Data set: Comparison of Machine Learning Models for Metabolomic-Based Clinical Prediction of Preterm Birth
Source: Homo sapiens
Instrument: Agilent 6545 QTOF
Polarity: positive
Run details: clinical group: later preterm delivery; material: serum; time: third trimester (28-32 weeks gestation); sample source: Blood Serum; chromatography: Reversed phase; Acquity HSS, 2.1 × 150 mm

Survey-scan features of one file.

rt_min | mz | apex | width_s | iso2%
5.70 | 198.148 | 1.0e3 | 4 | -
5.70 | 416.315 | 8.7e2 | 3 | -
5.70 | 494.299 | 4.1e2 | 8 | -
5.70 | 250.112 | 3.0e2 | 3 | -
5.71 | 205.083 | 1.1e3 | 5 | -
5.71 | 180.107 | 3.6e2 | 3 | -
5.71 | 493.297 | 1.6e3 | 8 | -
5.71 | 90.976 | 3.1e2 | 11 | -
5.72 | 423.197 | 3.5e2 | 2 | -
5.73 | 192.065 | 4.4e2 | 2 | -
5.73 | 267.156 | 4.0e2 | 4 | -
5.73 | 356.881 | 3.4e2 | 12 | -
5.73 | 219.099 | 3.2e2 | 4 | -
5.73 | 291.115 | 2.7e2 | 3 | -
5.73 | 333.143 | 1.1e3 | 4 | -
5.73 | 207.159 | 7.2e2 | 4 | -
5.73 | 199.094 | 5.1e2 | 9 | -
5.73 | 181.120 | 3.7e2 | 4 | -
5.74 | 257.099 | 5.1e2 | 20 | -
5.75 | 222.118 | 3.5e2 | 13 | -
5.76 | 263.125 | 3.9e2 | 7 | -
5.76 | 192.942 | 2.8e2 | 4 | -
5.76 | 241.140 | 3.8e2 | 15 | -
5.76 | 245.173 | 3.6e2 | 2 | -
5.77 | 224.127 | 4.1e2 | 3 | -
5.77 | 463.250 | 3.0e2 | 6 | -
5.77 | 538.326 | 2.9e2 | 6 | -
5.77 | 193.997 | 2.7e2 | 3 | -
5.78 | 355.125 | 5.3e2 | 3 | -
5.78 | 397.145 | 5.3e2 | 5 | -
5.78 | 167.013 | 3.5e2 | 10 | -
5.78 | 90.008 | 3.3e2 | 4 | -
5.78 | 122.097 | 3.2e2 | 4 | -
5.78 | 98.984 | 9.8e2 | 3 | -
5.78 | 310.200 | 5.1e2 | 5 | -
5.78 | 106.005 | 3.4e2 | 2 | -
5.79 | 210.111 | 9.8e2 | 3 | -
5.79 | 251.088 | 7.3e2 | 12 | -
5.79 | 537.323 | 1.2e3 | 7 | -
5.79 | 343.135 | 7.7e2 | 4 | -
5.79 | 246.094 | 4.2e2 | 2 | -
5.79 | 299.145 | 3.6e2 | 5 | -
5.80 | 203.104 | 6.0e2 | 7 | -
5.80 | 301.161 | 5.0e2 | 10 | -
5.80 | 227.125 | 3.9e2 | 2 | -
5.80 | 311.109 | 3.3e2 | 3 | -
5.80 | 231.907 | 2.9e2 | 3 | -
5.81 | 123.081 | 6.1e2 | 14 | -
5.81 | 238.141 | 1.0e3 | 3 | -
5.81 | 169.085 | 2.8e2 | 3 | -
5.82 | 309.130 | 7.3e2 | 5 | -
5.82 | 359.008 | 4.6e2 | 3 | -
5.82 | 265.104 | 3.0e2 | 4 | -
5.83 | 307.151 | 2.9e2 | 1 | -
5.83 | 300.217 | 7.4e2 | 3 | -
5.84 | 200.128 | 6.8e2 | 4 | -
5.84 | 287.146 | 5.5e2 | 11 | -
5.84 | 206.115 | 4.1e2 | 3 | -
5.84 | 182.985 | 4.0e2 | 8 | -
5.84 | 218.088 | 3.2e2 | 2 | -
5.84 | 269.099 | 6.8e2 | 5 | -
5.84 | 377.046 | 6.5e2 | 4 | -
5.84 | 219.099 | 5.2e2 | 9 | -
5.84 | 140.068 | 3.6e2 | 10 | -
5.85 | 465.200 | 1.6e3 | 3 | -
5.85 | 205.083 | 1.6e3 | 3 | -
5.85 | 235.092 | 1.2e3 | 5 | -
5.85 | 136.056 | 1.1e3 | 5 | -
5.85 | 86.518 | 6.2e2 | 6 | -
5.85 | 434.159 | 3.5e2 | 2 | -
5.85 | 297.062 | 3.4e2 | 2 | -
5.85 | 156.051 | 3.4e2 | 1 | -
5.85 | 71.085 | 1.1e3 | 4 | -
5.85 | 482.190 | 1.0e3 | 2 | -
5.85 | 237.109 | 8.0e2 | 10 | -
5.85 | 156.068 | 7.6e2 | 3 | -
5.85 | 191.128 | 6.8e2 | 4 | -
5.85 | 360.057 | 4.9e2 | 4 | -
5.85 | 211.101 | 4.7e2 | 2 | -
5.85 | 155.038 | 4.6e2 | 3 | -
5.85 | 212.097 | 4.2e2 | 1 | -
5.85 | 403.228 | 4.0e2 | 2 | -
5.85 | 291.051 | 3.2e2 | 3 | -
5.86 | 188.000 | 1.2e3 | 4 | -
5.86 | 112.991 | 7.8e2 | 5 | -
5.86 | 161.064 | 7.5e2 | 5 | -
5.86 | 290.044 | 6.9e2 | 4 | -
5.86 | 281.098 | 6.6e2 | 4 | -
5.86 | 462.024 | 3.9e2 | 3 | -
5.86 | 343.066 | 4.9e2 | 3 | -
5.86 | 295.114 | 4.7e2 | 3 | -
5.87 | 581.349 | 7.5e2 | 8 | -
5.87 | 351.134 | 3.4e2 | 2 | -
5.87 | 141.091 | 3.4e2 | 3 | -
5.87 | 194.088 | 3.1e2 | 3 | -
5.87 | 507.276 | 3.0e2 | 3 | -
5.87 | 203.066 | 6.7e2 | 4 | -
5.87 | 119.541 | 5.4e2 | 2 | -
5.87 | 106.004 | 3.0e2 | 5 | -
5.87 | 263.126 | 3.0e2 | 3 | -
5.88 | 241.104 | 1.5e3 | 5 | -
5.88 | 375.234 | 9.1e2 | 9 | -
5.88 | 240.092 | 3.3e2 | 11 | -
5.89 | 356.881 | 4.1e2 | 15 | -
5.90 | 430.329 | 4.6e2 | 2 | -
5.90 | 91.007 | 4.5e2 | 119 | -
5.90 | 329.192 | 4.4e2 | 7 | -
5.90 | 211.095 | 6.1e2 | 9 | -
5.90 | 277.921 | 3.1e2 | 3 | -
5.90 | 122.097 | 3.0e2 | 3 | -
5.91 | 259.151 | 6.1e2 | 4 | -
5.91 | 90.008 | 2.9e2 | 4 | -
5.92 | 105.052 | 6.4e2 | 4 | -
5.92 | 110.008 | 3.6e2 | 5 | -
5.92 | 253.104 | 3.4e2 | 5 | -
5.93 | 279.156 | 8.0e2 | 11 | -
5.94 | 229.140 | 1.6e3 | 3 | -
5.94 | 355.125 | 5.3e2 | 3 | -
5.94 | 299.145 | 3.2e2 | 6 | -
5.94 | 273.167 | 1.5e3 | 4 | -
5.94 | 261.109 | 3.1e2 | 3 | -
5.95 | 343.172 | 3.4e2 | 5 | -
5.95 | 179.105 | 1.8e3 | 4 | -
5.95 | 625.375 | 5.4e2 | 8 | -
5.95 | 105.033 | 4.9e2 | 2 | -
5.96 | 149.059 | 9.6e2 | 4 | -
5.96 | 152.016 | 2.7e2 | 2 | -
5.97 | 419.260 | 1.5e3 | 9 | -
5.97 | 223.094 | 1.0e3 | 5 | -
5.97 | 169.086 | 5.6e2 | 4 | -
5.97 | 289.140 | 3.1e2 | 2 | -
5.97 | 327.177 | 3.0e2 | 2 | -
5.97 | 106.004 | 3.0e2 | 2 | -
5.97 | 287.182 | 2.9e2 | 4 | -
5.97 | 90.976 | 2.7e2 | 2 | -
5.98 | 235.129 | 2.9e2 | 3 | -
5.99 | 195.099 | 1.0e3 | 5 | -
5.99 | 144.138 | 4.3e2 | 3 | -
5.99 | 509.273 | 3.5e2 | 1 | -
5.99 | 182.985 | 2.9e2 | 2 | -
6.00 | 333.143 | 9.1e2 | 3 | -
6.00 | 217.082 | 2.9e2 | 4 | -
6.00 | 243.156 | 1.1e3 | 5 | -
6.00 | 262.141 | 4.1e2 | 3 | -
6.00 | 255.119 | 3.5e2 | 5 | -
6.01 | 277.141 | 3.4e2 | 4 | -
6.01 | 209.078 | 4.8e2 | 8 | -
6.02 | 106.004 | 3.4e2 | 3 | -
6.03 | 283.114 | 7.5e2 | 4 | -
6.04 | 295.151 | 8.8e2 | 8 | -
6.04 | 346.194 | 4.7e2 | 6 | -
6.04 | 110.008 | 3.3e2 | 3 | -
6.04 | 257.136 | 3.0e2 | 2 | -
6.05 | 463.286 | 1.7e3 | 9 | -
6.05 | 271.150 | 1.1e3 | 7 | -
6.05 | 149.024 | 7.9e2 | 3 | -
6.05 | 217.047 | 3.5e2 | 2 | -
6.05 | 70.991 | 3.1e2 | 9 | -
6.05 | 219.099 | 3.7e2 | 11 | -
6.06 | 295.189 | 6.5e2 | 4 | -
6.06 | 181.122 | 4.1e2 | 3 | -
6.06 | 90.008 | 2.8e2 | 4 | -
6.07 | 341.156 | 6.1e2 | 7 | -
6.07 | 464.290 | 3.6e2 | 7 | -
6.08 | 253.140 | 1.1e3 | 8 | -
6.08 | 111.080 | 5.7e2 | 4 | -
6.08 | 261.109 | 4.6e2 | 9 | -
6.08 | 167.107 | 3.7e2 | 1 | -
6.08 | 235.130 | 1.2e3 | 7 | -
6.08 | 247.153 | 4.6e2 | 3 | -
6.09 | 106.004 | 2.9e2 | 3 | -
6.10 | 327.140 | 4.5e2 | 4 | -
6.10 | 122.097 | 3.5e2 | 4 | -
6.10 | 192.942 | 2.8e2 | 5 | -
6.10 | 291.118 | 7.0e2 | 5 | -
6.10 | 163.568 | 5.3e2 | 5 | -
6.10 | 317.192 | 5.2e2 | 2 | -
6.10 | 235.094 | 3.7e2 | 3 | -
6.11 | 236.127 | 5.8e2 | 3 | -
6.11 | 265.104 | 2.7e2 | 4 | -
6.11 | 337.124 | 5.3e2 | 5 | -
6.11 | 368.208 | 4.0e2 | 5 | -
6.12 | 251.125 | 1.1e3 | 5 | -
6.12 | 253.104 | 6.0e2 | 4 | -
6.12 | 390.221 | 3.6e2 | 5 | -
6.12 | 315.155 | 3.4e2 | 3 | -
6.12 | 143.054 | 3.7e2 | 4 | -
6.12 | 287.147 | 2.8e2 | 3 | -
6.13 | 255.119 | 7.0e2 | 4 | -
6.13 | 182.985 | 3.6e2 | 9 | -
6.13 | 167.013 | 3.3e2 | 18 | -
6.13 | 507.312 | 1.6e3 | 9 | -
6.13 | 295.114 | 3.8e2 | 7 | -
6.13 | 178.086 | 3.0e2 | 2 | -
6.14 | 192.100 | 4.1e2 | 3 | -
6.14 | 263.125 | 3.4e2 | 3 | -
6.14 | 184.003 | 2.8e2 | 5 | -
6.15 | 110.009 | 3.8e2 | 26 | -
6.15 | 141.554 | 5.5e2 | 3 | -
6.15 | 508.316 | 4.1e2 | 7 | -
6.16 | 185.116 | 4.8e2 | 5 | -
6.16 | 287.182 | 4.5e2 | 6 | -
6.16 | 164.106 | 3.5e2 | 2 | -
6.17 | 283.150 | 4.0e2 | 21 | -
6.17 | 552.341 | 3.8e2 | 7 | -
6.17 | 943.988 | 4.0e2 | 17 | -
6.17 | 163.568 | 3.6e2 | 2 | -
6.17 | 315.176 | 3.1e2 | 3 | -
6.18 | 293.135 | 5.5e2 | 7 | -
6.18 | 339.177 | 3.0e2 | 5 | -
6.18 | 285.094 | 1.2e3 | 3 | -
6.18 | 551.338 | 1.2e3 | 9 | -
6.18 | 347.159 | 4.3e2 | 3 | -
6.18 | 140.068 | 3.1e2 | 8 | -
6.19 | 208.095 | 5.0e2 | 3 | -
6.19 | 265.140 | 5.0e2 | 32 | -
6.19 | 90.008 | 3.3e2 | 8 | -
6.20 | 254.970 | 3.2e2 | 2 | -
6.20 | 106.004 | 3.0e2 | 2 | -
6.20 | 303.119 | 1.4e3 | 3 | -
6.20 | 125.096 | 5.0e2 | 5 | -
6.20 | 233.076 | 3.6e2 | 3 | -
6.21 | 211.094 | 8.5e2 | 4 | -
6.21 | 145.035 | 4.3e2 | 22 | -
6.21 | 325.161 | 4.2e2 | 7 | -
6.21 | 223.130 | 3.9e2 | 7 | -
6.21 | 122.097 | 3.5e2 | 4 | -
6.22 | 318.130 | 2.8e2 | 3 | -
6.23 | 233.114 | 1.8e3 | 5 | -
6.23 | 209.079 | 3.3e2 | 5 | -
6.24 | 356.882 | 3.3e2 | 7 | -
6.24 | 236.129 | 3.7e2 | 4 | -
6.24 | 241.141 | 3.3e2 | 4 | -
6.25 | 302.232 | 5.9e2 | 3 | -
6.26 | 167.013 | 3.4e2 | 5 | -
6.26 | 595.364 | 1.0e3 | 9 | -
6.26 | 305.135 | 5.2e2 | 5 | -
6.26 | 182.984 | 3.1e2 | 3 | -
6.27 | 180.048 | 7.0e2 | 4 | -
6.28 | 596.368 | 3.3e2 | 6 | -
6.28 | 70.991 | 3.5e2 | 5 | -
6.28 | 285.130 | 3.0e2 | 2 | -
6.29 | 169.085 | 3.2e2 | 4 | -
6.29 | 229.143 | 2.9e2 | 3 | -
6.29 | 231.907 | 3.3e2 | 3 | -
6.30 | 205.084 | 9.0e2 | 4 | -
6.31 | 289.102 | 3.0e2 | 2 | -
6.31 | 264.157 | 3.4e2 | 3 | -
6.31 | 90.008 | 3.0e2 | 3 | -
6.31 | 291.120 | 3.0e2 | 2 | -
6.32 | 281.135 | 1.8e3 | 4 | -
6.32 | 639.391 | 7.4e2 | 9 | -
6.32 | 241.104 | 4.1e2 | 4 | -
6.32 | 179.104 | 3.9e2 | 2 | -
6.32 | 184.003 | 2.8e2 | 2 | -
6.32 | 223.094 | 1.2e3 | 4 | -
6.32 | 255.119 | 1.1e3 | 4 | -
6.32 | 303.119 | 1.0e3 | 4 | -
6.32 | 227.127 | 4.1e2 | 7 | -
6.32 | 285.167 | 3.9e2 | 3 | -
6.32 | 105.033 | 3.6e2 | 3 | -
6.32 | 122.097 | 2.7e2 | 4 | -
6.33 | 242.175 | 5.9e2 | 3 | -
6.33 | 231.098 | 4.2e2 | 8 | -
6.33 | 303.083 | 3.3e2 | 3 | -
6.33 | 146.980 | 3.0e2 | 5 | -
6.33 | 235.130 | 1.3e3 | 7 | -
6.34 | 261.109 | 9.2e2 | 4 | -
6.34 | 683.417 | 3.8e2 | 7 | -
6.34 | 341.156 | 1.4e3 | 4 | -
6.34 | 499.250 | 6.3e2 | 3 | -
6.34 | 239.088 | 5.0e2 | 3 | -
6.35 | 247.093 | 4.6e2 | 4 | -
6.35 | 223.130 | 4.3e2 | 7 | -
6.35 | 369.186 | 3.0e2 | 8 | -
6.36 | 363.216 | 7.5e2 | 3 | -
6.36 | 323.145 | 3.7e2 | 16 | -
6.36 | 263.125 | 3.6e2 | 2 | -
6.37 | 279.156 | 7.8e2 | 12 | -
6.37 | 240.157 | 3.8e2 | 4 | -
6.38 | 311.145 | 3.8e2 | 4 | -
6.38 | 214.918 | 3.0e2 | 12 | -
6.38 | 252.156 | 1.4e3 | 4 | -
6.38 | 209.115 | 1.3e3 | 6 | -
6.38 | 356.881 | 3.8e2 | 25 | -
6.39 | 127.073 | 3.8e2 | 11 | -
6.39 | 200.164 | 3.7e2 | 7 | -
6.39 | 299.145 | 3.7e2 | 4 | -
6.39 | 182.985 | 3.6e2 | 3 | -
6.39 | 375.216 | 6.3e2 | 10 | -
6.39 | 212.165 | 3.8e2 | 2 | -
6.39 | 106.004 | 3.7e2 | 13 | -
6.39 | 225.111 | 3.2e2 | 4 | -
6.40 | 235.093 | 1.3e3 | 3 | -
6.40 | 353.203 | 5.1e2 | 8 | -
6.40 | 98.962 | 3.3e2 | 12 | -
6.41 | 231.907 | 3.4e2 | 5 | -
6.42 | 279.120 | 4.1e2 | 8 | -
6.43 | 285.130 | 7.6e2 | 5 | -
6.43 | 184.003 | 3.0e2 | 5 | -
6.43 | 351.177 | 2.7e2 | 2 | -
6.44 | 134.096 | 7.7e2 | 3 | -
6.44 | 252.123 | 7.5e2 | 4 | -
6.44 | 389.249 | 5.5e2 | 8 | -
6.44 | 90.008 | 3.6e2 | 4 | -
6.45 | 329.156 | 3.3e2 | 5 | -
6.45 | 243.156 | 1.3e3 | 4 | -
6.45 | 195.099 | 4.6e2 | 4 | -
6.46 | 397.229 | 5.2e2 | 10 | -
6.47 | 309.130 | 4.3e2 | 6 | -
6.48 | 340.208 | 6.1e2 | 4 | -
6.48 | 207.099 | 2.9e2 | 3 | -
6.48 | 279.120 | 2.7e2 | 2 | -
6.49 | 182.985 | 2.9e2 | 3 | -
6.49 | 268.224 | 3.8e2 | 2 | -
6.50 | 246.242 | 1.5e3 | 3 | -
6.50 | 115.963 | 2.8e2 | 6 | -
6.51 | 419.242 | 5.0e2 | 7 | -
6.51 | 433.275 | 4.9e2 | 8 | -
6.52 | 238.177 | 1.8e3 | 3 | -
6.52 | 339.177 | 6.4e2 | 4 | -
6.52 | 441.255 | 3.4e2 | 7 | -
6.52 | 231.907 | 3.1e2 | 4 | -
6.53 | 123.081 | 3.0e2 | 5 | -
6.53 | 243.941 | 2.9e2 | 4 | -
6.53 | 267.157 | 2.8e2 | 2 | -
6.54 | 477.302 | 9.3e2 | 8 | -
6.55 | 106.004 | 3.5e2 | 3 | -
6.55 | 251.161 | 3.0e2 | 6 | -
6.55 | 463.268 | 2.8e2 | 4 | -
6.56 | 287.182 | 5.1e2 | 13 | -
6.56 | 157.122 | 3.0e2 | 2 | -
6.57 | 178.099 | 5.8e2 | 3 | -
6.57 | 235.094 | 3.1e2 | 5 | -
6.58 | 237.146 | 1.8e3 | 7 | -
6.58 | 277.140 | 6.2e2 | 33 | -
6.58 | 145.035 | 4.0e2 | 19 | -
6.58 | 227.104 | 1.2e3 | 3 | -
6.58 | 253.140 | 1.2e3 | 6 | -
6.58 | 521.328 | 1.1e3 | 8 | -
6.59 | 219.098 | 4.8e2 | 6 | -
6.59 | 121.088 | 9.2e2 | 3 | -
6.60 | 90.976 | 3.1e2 | 3 | -
6.60 | 98.962 | 2.8e2 | 3 | -
6.60 | 122.097 | 6.6e2 | 6 | -
6.60 | 279.120 | 3.0e2 | 3 | -
6.61 | 267.119 | 1.2e3 | 6 | -
6.61 | 263.125 | 7.4e2 | 6 | -
6.61 | 106.004 | 3.7e2 | 16 | -
6.62 | 243.158 | 5.4e2 | 2 | -
6.62 | 309.166 | 3.8e2 | 2 | -
6.63 | 331.208 | 7.7e2 | 6 | -
6.63 | 285.166 | 4.8e2 | 13 | -
6.63 | 170.576 | 3.7e2 | 2 | -
6.63 | 565.354 | 1.0e3 | 10 | -
6.63 | 214.143 | 3.0e2 | 2 | -
6.64 | 305.134 | 4.5e2 | 4 | -
6.64 | 231.907 | 3.2e2 | 14 | -
6.64 | 257.135 | 3.2e2 | 5 | -
6.65 | 249.109 | 4.6e2 | 8 | -
6.65 | 352.172 | 4.1e2 | 3 | -
6.65 | 281.135 | 3.9e2 | 6 | -
6.65 | 285.130 | 6.1e2 | 4 | -
6.65 | 90.008 | 3.3e2 | 5 | -
6.67 | 609.380 | 1.1e3 | 9 | -
6.67 | 227.126 | 2.8e2 | 2 | -
6.68 | 311.145 | 6.1e2 | 13 | -
6.68 | 309.166 | 2.9e2 | 2 | -
6.68 | 214.918 | 4.0e2 | 11 | -
6.69 | 241.177 | 5.1e2 | 4 | -
6.69 | 231.099 | 4.3e2 | 2 | -
6.69 | 653.406 | 8.4e2 | 8 | -
6.70 | 327.177 | 1.2e3 | 11 | -
6.70 | 104.008 | 3.9e2 | 21 | -
6.70 | 313.161 | 8.3e2 | 6 | -
6.70 | 277.921 | 3.6e2 | 17 | -
6.71 | 223.130 | 3.8e2 | 5 | -
6.71 | 146.980 | 3.6e2 | 2 | -
6.72 | 119.086 | 1.6e3 | 3 | -
6.72 | 271.115 | 6.1e2 | 6 | -
6.73 | 697.432 | 4.9e2 | 7 | -
6.73 | 192.942 | 3.7e2 | 10 | -
6.74 | 360.211 | 5.9e2 | 10 | -
6.74 | 375.234 | 5.5e2 | 8 | -
6.74 | 263.161 | 3.2e2 | 3 | -
6.75 | 356.278 | 4.0e2 | 2 | -
6.75 | 382.224 | 7.6e2 | 9 | -
6.75 | 207.099 | 6.3e2 | 4 | -
6.75 | 104.008 | 4.0e2 | 11 | -
6.76 | 340.211 | 3.5e2 | 2 | -
6.76 | 943.989 | 3.5e2 | 8 | -
6.76 | 301.161 | 3.2e2 | 6 | -
6.76 | 184.003 | 4.0e2 | 26 | -
6.77 | 208.132 | 3.3e2 | 4 | -
6.77 | 182.985 | 2.7e2 | 2 | -
6.78 | 406.219 | 5.7e2 | 9 | -
6.78 | 404.738 | 3.7e2 | 6 | -
6.78 | 261.109 | 7.3e2 | 4 | -
6.78 | 419.260 | 3.9e2 | 7 | -
6.78 | 267.157 | 3.3e2 | 4 | -
